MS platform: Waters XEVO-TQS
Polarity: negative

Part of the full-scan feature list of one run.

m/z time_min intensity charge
156.159 8.53 1.8e7 -
461.263 8.53 1.7e7 -
461.391 8.53 1.7e7 -
157.440 8.53 1.6e7 -
224.549 8.53 1.5e7 -
461.199 8.53 1.5e7 -
226.790 8.53 1.5e7 -
225.061 8.53 1.5e7 -
224.677 8.53 1.4e7 -
224.869 8.53 1.4e7 -
224.357 8.53 1.4e7 -
224.741 8.53 1.4e7 -
226.534 8.53 1.3e7 -
224.613 8.53 1.3e7 -
226.918 8.53 1.3e7 -
224.421 8.53 1.3e7 -
224.805 8.53 1.3e7 -
226.854 8.53 1.3e7 -
224.933 8.53 1.3e7 -
226.662 8.53 1.2e7 -
224.485 8.53 1.2e7 -
225.125 8.53 1.2e7 -
226.726 8.53 1.2e7 -
249.970 8.53 1.1e7 -
155.390 8.56 1.4e7 -
410.299 8.56 1.3e7 -
181.069 8.60 3.0e7 -
461.327 8.63 2.0e7 -
339.869 8.63 1.7e7 -
461.007 8.63 1.7e7 -
495.132 8.63 1.5e7 -
494.876 8.63 1.4e7 -
495.068 8.63 1.3e7 -
494.940 8.63 1.3e7 -
495.388 8.63 1.2e7 -
461.712 8.63 1.1e7 -
505.120 8.67 5.5e7 -
505.376 8.67 5.3e7 -
504.992 8.67 5.2e7 -
505.248 8.67 5.2e7 -
505.056 8.67 5.2e7 -
505.504 8.67 5.1e7 -
505.184 8.67 5.0e7 -
505.440 8.67 5.0e7 -
505.312 8.67 4.9e7 -
504.928 8.67 4.3e7 -
504.864 8.67 4.1e7 -
505.568 8.67 4.0e7 -
504.800 8.67 3.1e7 -
169.287 8.73 3.3e7 -
339.805 8.73 2.1e7 -
327.064 8.73 1.4e7 -
340.574 8.73 1.1e7 -
339.549 8.77 5.3e7 -
297.034 8.77 4.8e7 -
339.677 8.77 2.9e7 -
396.278 8.77 1.5e7 -
169.415 8.77 1.4e7 -
249.842 8.77 1.3e7 -
249.714 8.77 1.3e7 -
297.226 8.80 4.7e7 -
168.774 8.80 4.2e7 -
168.582 8.80 3.3e7 -
312.081 8.80 3.0e7 -
247.665 8.80 2.6e7 -
147.001 8.80 1.2e7 -
339.165 8.84 8.5e7 -
339.357 8.84 7.8e7 -
338.845 8.84 6.5e7 -
168.838 8.84 4.5e7 -
169.094 8.84 4.4e7 -
247.537 8.84 2.6e7 -
247.601 8.84 2.3e7 -
410.171 8.84 1.5e7 -
312.657 8.84 1.4e7 -
313.041 8.84 1.2e7 -
311.184 8.87 1.3e8 -
311.248 8.87 1.3e8 -
311.056 8.87 1.3e8 -
311.120 8.87 1.2e8 -
310.928 8.87 1.2e8 -
310.864 8.87 1.2e8 -
310.672 8.87 8.0e7 -
169.030 8.87 4.4e7 -
169.158 8.87 4.1e7 -
296.841 8.87 4.1e7 -
338.653 8.87 3.7e7 -
61.827 8.87 2.9e7 -
326.487 8.87 2.7e7 -
312.337 8.87 2.4e7 -
62.211 8.87 2.3e7 -
338.589 8.87 1.7e7 -
61.507 8.87 1.5e7 -
312.593 8.87 1.3e7 -
311.312 8.90 1.2e8 -
310.800 8.90 1.1e8 -
311.440 8.90 1.0e8 -
311.504 8.90 8.8e7 -
311.568 8.90 6.3e7 -
297.162 8.90 5.2e7 -
